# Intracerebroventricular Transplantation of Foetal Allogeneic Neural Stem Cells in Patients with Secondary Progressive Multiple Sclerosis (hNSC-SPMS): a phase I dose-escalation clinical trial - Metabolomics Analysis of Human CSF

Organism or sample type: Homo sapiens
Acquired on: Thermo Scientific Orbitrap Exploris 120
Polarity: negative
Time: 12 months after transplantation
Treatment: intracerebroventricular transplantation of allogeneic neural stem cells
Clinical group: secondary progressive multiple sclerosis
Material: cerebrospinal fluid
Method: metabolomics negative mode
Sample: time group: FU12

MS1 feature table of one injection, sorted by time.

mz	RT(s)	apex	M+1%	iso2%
266.9405	37	1.4e5	-	-
199.0192	37	1.3e5	-	-
153.8687	37	1.2e5	-	-
302.0995	37	1.1e5	-	-
307.1149	37	1.0e5	-	-
785.6691	37	9.1e4	-	-
252.0183	37	7.5e4	-	-
719.1493	37	7.2e4	-	-
126.9647	38	5.9e5	-	-
75.0088	38	5.3e5	-	-
267.0722	38	4.9e5	-	-
283.9140	38	4.6e5	-	-
205.0353	38	3.8e5	-	-
208.9858	38	2.2e5	-	-
180.9024	38	2.1e5	-	-
645.1303	38	2.0e5	-	-
197.9731	38	1.9e5	-	-
146.0459	38	1.9e5	-	-
292.7123	38	1.8e5	-	-
128.0354	38	1.6e5	-	-
840.0028	38	1.5e5	-	-
231.0986	38	1.3e5	-	-
160.0377	38	1.3e5	-	-
245.1142	38	1.2e5	-	-
142.9986	38	1.1e5	-	-
354.8760	38	1.0e5	-	-
355.0881	38	9.8e4	-	-
464.9865	38	8.1e4	-	-
80.0016	38	7.1e4	-	-
571.1116	38	4.7e5	-	-
785.0022	38	2.2e5	-	-
174.0171	38	1.9e5	-	-
647.1276	38	1.9e5	-	-
288.7783	38	1.7e5	-	-
259.0129	38	1.6e5	-	-
220.9157	38	1.4e5	-	-
132.0303	38	1.3e5	-	-
199.8050	38	1.3e5	-	-
254.0783	38	1.2e5	-	-
425.0807	38	9.1e4	-	-
274.1045	38	1.3e6	14	-
171.0065	38	1.2e6	-	-
85.0295	38	8.3e5	-	-
497.0929	38	7.4e5	-	-
211.0014	38	3.6e5	-	-
836.0090	38	2.9e5	82	96
837.3403	38	2.9e5	-	-
333.0593	38	2.6e5	-	-
498.9901	38	2.2e5	-	-
365.2463	38	2.2e5	-	-
558.1676	38	2.1e5	-	-
285.9111	38	1.8e5	-	-
99.0088	38	1.7e5	-	-
646.1310	38	1.5e5	-	-
329.4827	38	1.3e5	-	-
783.0061	38	1.2e5	-	-
873.3415	38	1.1e5	-	-
201.0708	38	1.1e5	-	-
409.9858	38	1.1e5	-	-
147.0299	38	7.3e5	-	-
140.9759	38	4.0e5	-	-
80.9749	38	3.8e5	-	-
193.0352	38	3.4e5	-	-
195.9760	38	3.2e5	-	-
694.6668	38	3.0e5	-	-
87.9726	38	2.7e5	-	-
838.6710	38	2.1e5	-	-
179.0561	38	1.9e5	-	-
500.0897	38	1.6e5	-	-
696.6630	38	1.6e5	-	-
423.0739	38	1.4e5	-	-
125.9464	38	1.3e5	-	-
697.3299	38	1.2e5	-	-
367.2434	38	1.0e5	-	-
127.0037	38	9.2e4	-	-
393.2777	38	9.0e4	-	-
225.0616	38	8.6e4	-	-
105.0194	39	1.1e6	-	-
170.8294	39	4.2e5	-	-
142.9729	39	4.0e5	-	-
70.9461	39	3.9e5	-	-
72.9432	39	3.2e5	-	-
695.9985	39	2.9e5	-	-
241.0119	39	2.6e5	-	-
193.9790	39	2.4e5	-	-
695.3327	39	2.3e5	-	-
170.8322	39	2.1e5	-	-
89.9697	39	1.6e5	-	-
98.9668	39	1.4e5	-	-
148.8639	39	1.1e6	-	-
167.8344	39	7.9e5	-	-
248.9658	39	6.0e5	-	-
498.0929	39	3.3e5	-	-
296.0381	39	2.6e5	-	-
197.0222	39	2.5e5	-	-
572.1119	39	2.4e5	-	-
250.9630	39	2.0e5	-	-
169.8317	39	1.2e5	-	-
262.7840	39	1.1e6	-	-
154.9337	39	7.9e5	-	-
82.9719	39	1.7e5	-	-
182.9472	40	6.7e5	-	-
184.9443	40	4.6e5	-	-
390.7093	40	1.1e6	-	-
508.6236	40	1.1e6	-	-
450.6651	40	5.9e5	-	-
573.1086	40	2.8e5	-	-
682.4996	40	1.4e6	-	-
332.7508	40	1.2e6	-	-
740.4584	40	6.9e5	-	-
232.9835	40	6.7e5	-	-
282.7779	40	1.2e6	-	-
260.9792	40	8.4e5	-	-
108.9020	40	6.0e5	-	-
320.9350	40	4.8e5	-	-
110.8991	40	3.5e5	-	-
120.0316	40	2.4e5	-	-
80.9169	41	8.2e5	-	-
78.9189	41	6.0e5	-	-
205.0175	41	5.0e5	-	-
217.0484	41	1.4e6	-	-
253.0305	41	1.3e6	-	-
499.0399	41	1.2e6	-	-
184.9599	41	1.1e6	-	-
189.0405	41	1.1e6	-	-
252.9473	41	1.0e6	-	-
200.9727	41	9.5e5	-	-
213.0171	41	8.4e5	-	-
403.0212	41	8.3e5	-	-
321.0182	41	6.7e5	-	-
239.0149	41	4.8e5	-	-
523.0011	41	1.4e6	-	-
701.0231	41	1.4e6	-	-
267.0462	41	1.3e6	-	-
194.9887	41	9.1e5	-	-
320.9713	41	8.9e5	-	-
513.0555	41	8.4e5	-	-
403.0833	41	8.1e5	-	-
344.9792	41	7.3e5	-	-
309.0681	41	7.0e5	-	-
187.0379	41	6.4e5	-	-
388.9585	41	5.5e5	-	-
426.9824	41	5.4e5	-	-
307.0647	41	5.4e5	-	-
391.0710	41	5.3e5	-	-
797.0422	41	5.1e5	-	-
118.0510	41	4.8e5	-	-
687.0071	41	4.6e5	-	-
200.0541	41	4.4e5	-	-
618.9363	41	4.0e5	-	-
783.0252	41	3.9e5	-	-
508.9855	41	3.8e5	-	-
388.9845	41	3.7e5	-	-
306.9556	41	3.6e5	-	-
555.0774	41	2.8e5	-	-
459.0587	41	2.2e5	-	-
649.0095	41	2.0e5	-	-
471.0089	41	2.0e5	-	-
88.0404	41	1.4e6	-	-
261.0592	41	1.4e6	-	-
213.0493	41	1.2e6	-	-
212.0653	41	1.1e6	-	-
130.0622	41	1.0e6	-	-
177.0405	41	8.5e5	-	-
605.0043	41	8.1e5	-	-
196.0727	41	7.8e5	-	-
198.0496	41	6.8e5	-	-
325.1253	41	6.6e5	-	-
73.0295	41	5.2e5	-	-
262.9761	41	5.0e5	-	-
125.0244	41	4.8e5	-	-
159.0299	41	4.0e5	-	-
343.0621	41	3.8e5	-	-
139.0013	41	3.5e5	-	-
121.0507	41	3.4e5	-	-
470.9616	41	3.3e5	-	-
377.0555	41	3.3e5	-	-
211.0823	41	3.3e5	-	-
74.0248	41	3.0e5	-	-
295.0524	41	3.0e5	-	-
102.0561	41	3.0e5	-	-
249.0469	41	2.7e5	-	-
154.0622	42	1.0e6	-	-
724.9842	42	6.5e5	-	-
710.9687	42	3.2e5	-	-
635.0146	42	2.1e5	-	-
317.0231	42	2.1e5	-	-
731.0325	42	1.7e5	-	-
628.9658	42	5.0e5	-	-
846.9794	42	1.7e5	-	-
199.0588	42	1.1e6	-	-
201.0350	42	1.1e6	-	-
168.0779	42	8.3e5	-	-
297.1191	42	6.8e5	-	-
245.0641	42	6.3e5	-	-
165.0767	42	5.8e5	-	-
183.0275	42	5.6e5	-	-
510.9800	42	1.5e5	-	-
532.9467	42	1.5e5	-	-
184.0591	43	1.4e6	-	-
111.0088	43	1.2e6	-	-
85.0295	43	8.9e5	-	-
296.1351	43	8.2e5	-	-
226.9964	43	7.8e5	-	-
145.0142	43	7.4e5	-	-
157.0870	43	5.4e5	-	-
83.0139	43	4.0e5	-	-
375.0148	43	1.5e5	-	-
740.0035	43	1.4e5	-	-
642.9811	43	1.1e6	15	-
398.9874	43	9.3e5	-	-
464.9592	43	7.5e5	-	-
480.9905	43	5.6e5	-	-
586.9552	43	4.9e5	-	-
234.9812	43	4.2e5	-	-
152.9782	43	3.2e5	-	-
658.9760	43	2.9e5	-	-
384.9717	43	2.8e5	-	-
232.0592	43	2.4e5	-	-
372.9274	43	1.4e5	-	-
303.0050	43	1.3e6	-	-
600.9708	43	1.2e6	-	-
385.0081	43	1.2e6	-	-
164.0717	43	1.1e6	-	-
546.9624	43	7.4e5	-	-
748.9453	43	6.9e5	-	-
682.9740	43	6.2e5	-	-
370.9923	43	5.9e5	-	-
504.9520	43	5.1e5	-	-
706.9351	43	5.0e5	-	-
577.0098	43	4.7e5	-	-
246.0747	43	4.4e5	-	-
130.9442	43	3.8e5	-	-
452.9956	43	3.4e5	-	-
764.9767	43	3.3e5	-	-
218.9499	43	3.3e5	-	-
221.0019	43	3.2e5	-	-
613.9601	43	2.8e5	-	-
386.9429	43	2.5e5	-	-
340.9454	43	2.4e5	-	-
553.0117	43	2.4e5	-	-
356.9769	43	2.2e5	-	-
322.9682	43	1.9e5	-	-
626.9486	43	1.6e5	-	-
585.9456	43	1.6e5	-	-
860.9954	43	1.6e5	-	-
576.9729	43	1.5e5	-	-
436.9643	43	1.3e6	-	-
316.9843	43	1.1e6	-	-
591.0249	43	7.5e5	-	-
624.9319	43	5.9e5	-	-
690.9034	43	5.6e5	-	-
778.9922	43	5.2e5	-	-
467.0111	43	5.0e5	-	-
788.9381	43	4.7e5	-	-
490.9726	43	3.0e5	-	-
637.9214	43	2.8e5	-	-
543.9376	43	2.5e5	-	-
566.4706	43	2.5e5	-	-
346.9739	43	2.4e5	-	-
573.9558	43	2.3e5	-	-
510.9515	43	1.9e5	-	-
578.9561	43	1.8e5	-	-
549.0144	43	1.8e5	-	-
696.9890	44	8.6e5	25	-
442.9927	44	6.0e5	-	-
517.9588	44	4.4e5	-	-
870.9411	44	3.5e5	-	-
678.9231	44	3.3e5	-	-
572.9751	44	2.8e5	-	-
654.9209	44	2.8e5	-	-
428.9769	44	2.6e5	-	-
525.0167	44	2.0e5	-	-
452.9381	44	2.0e5	-	-
666.9425	44	9.1e5	-	-
558.9610	44	6.6e5	-	-
545.9727	44	6.5e5	-	-
884.9565	44	4.8e5	-	-
476.9573	44	3.0e5	-	-
326.9663	44	2.5e5	-	-
658.0002	44	2.4e5	-	-
749.9488	44	1.8e5	-	-
596.9365	44	1.8e5	-	-
225.0243	44	1.5e5	-	-
354.9611	44	1.2e6	-	-
556.9442	44	9.4e5	-	-
720.9502	44	8.7e5	-	-
143.0212	44	7.1e5	-	-
382.9560	44	7.0e5	-	-
632.9488	44	6.4e5	43	-
288.9894	44	5.2e5	-	-
548.9288	44	4.6e5	-	-
582.9222	44	3.8e5	-	-
812.8985	44	3.3e5	-	-
100.0098	44	3.3e5	-	-
408.9693	44	2.9e5	-	-
682.9165	44	2.0e5	-	-
709.8922	44	2.0e5	-	-
597.9458	44	1.8e5	-	-
722.9666	44	1.6e5	-	-
818.9269	44	1.4e5	-	-
922.8935	44	1.4e5	-	-
411.9908	44	5.7e5	-	-
528.9323	44	4.7e5	-	-
509.9437	44	3.6e5	-	-
300.9530	44	3.2e5	-	-
572.9586	44	2.9e5	-	-
278.9865	44	2.6e5	-	-
660.9314	44	2.5e5	-	-
802.8960	44	2.4e5	-	-
648.8929	44	2.1e5	-	-
762.8749	44	2.1e5	-	-
851.8836	44	2.0e5	-	-
127.0377	44	1.9e5	-	-
604.8668	44	1.8e5	-	-
653.4463	44	1.7e5	-	-
91.0221	45	1.1e6	-	-
75.0088	45	1.0e6	-	-
802.9536	45	6.9e5	-	-
493.9939	45	5.7e5	-	-
810.8834	45	4.8e5	53	-
697.9114	45	4.5e5	-	-
672.9125	45	2.9e5	-	-
529.9402	45	2.9e5	-	-
124.0016	45	2.7e5	-	-
708.9408	45	2.6e5	-	-
878.8706	45	2.6e5	-	-
926.9671	45	2.5e5	-	-
679.9198	45	2.4e5	-	-
619.4525	45	2.3e5	-	-
884.8988	45	2.1e5	-	-
330.9427	45	1.9e5	-	-
519.9709	45	1.7e5	-	-
638.9470	45	1.1e6	-	-
142.9964	45	8.5e5	-	-
502.9360	45	6.4e5	-	-
611.9431	45	6.2e5	-	-
671.9329	45	5.8e5	-	-
772.9066	45	5.8e5	-	-
603.9277	45	5.7e5	58	-
728.8803	45	5.4e5	-	-
620.9678	45	5.1e5	-	-
542.9287	45	4.3e5	-	-
466.9539	45	4.0e5	-	-
646.8772	45	4.0e5	-	-
656.9100	45	3.9e5	-	-
592.9547	45	3.8e5	-	-
950.9279	45	3.6e5	-	-
524.9956	45	3.4e5	-	-
615.9081	45	3.2e5	-	-
716.8993	45	2.6e5	-	-
596.9198	45	2.5e5	-	-
675.8983	45	2.4e5	-	-
412.9457	45	2.4e5	-	-
736.9244	45	2.2e5	-	-
633.4502	45	2.1e5	-	-
618.9221	45	1.8e5	-	-
751.9004	45	1.6e5	-	-
952.9427	45	1.4e5	-	-
762.9608	45	9.4e5	22	-
570.9415	45	6.1e5	-	-
536.9480	45	5.1e5	-	-
548.9568	45	4.8e5	-	-
164.9781	45	4.7e5	-	-
908.9180	45	4.7e5	-	-
683.9135	45	3.6e5	-	-
534.9412	45	3.5e5	-	-
730.8962	45	3.0e5	-	-
601.9108	45	2.4e5	-	-
799.9101	45	2.1e5	-	-
648.9508	45	2.0e5	-	-
555.9180	45	2.0e5	-	-
760.8852	45	1.9e5	-	-
966.9590	45	1.6e5	-	-
142.9752	45	1.5e5	-	-
182.9887	45	8.7e5	-	-
826.9148	45	5.7e5	-	-
426.9613	45	4.9e5	-	-
726.9322	45	4.2e5	-	-
717.9072	45	3.1e5	-	-
546.4744	45	2.9e5	-	-
774.9416	45	2.5e5	-	-
695.8941	45	2.3e5	-	-
654.9617	45	2.3e5	-	-
612.4446	45	2.0e5	-	-
789.8785	45	1.6e5	-	-
693.9176	45	1.6e5	-	-
487.9306	45	1.6e5	-	-
584.9392	46	9.2e5	21	-
591.9471	46	8.2e5	-	-
744.9117	46	6.1e5	-	-
524.9677	46	6.1e5	-	-
569.9340	46	5.9e5	-	-
662.9085	46	5.8e5	-	-
550.9458	46	5.7e5	53	-
630.9315	46	4.0e5	-	-
320.9971	46	3.9e5	-	-
504.9710	46	3.8e5	-	-
642.9120	46	3.4e5	-	-
384.9508	46	3.2e5	-	-
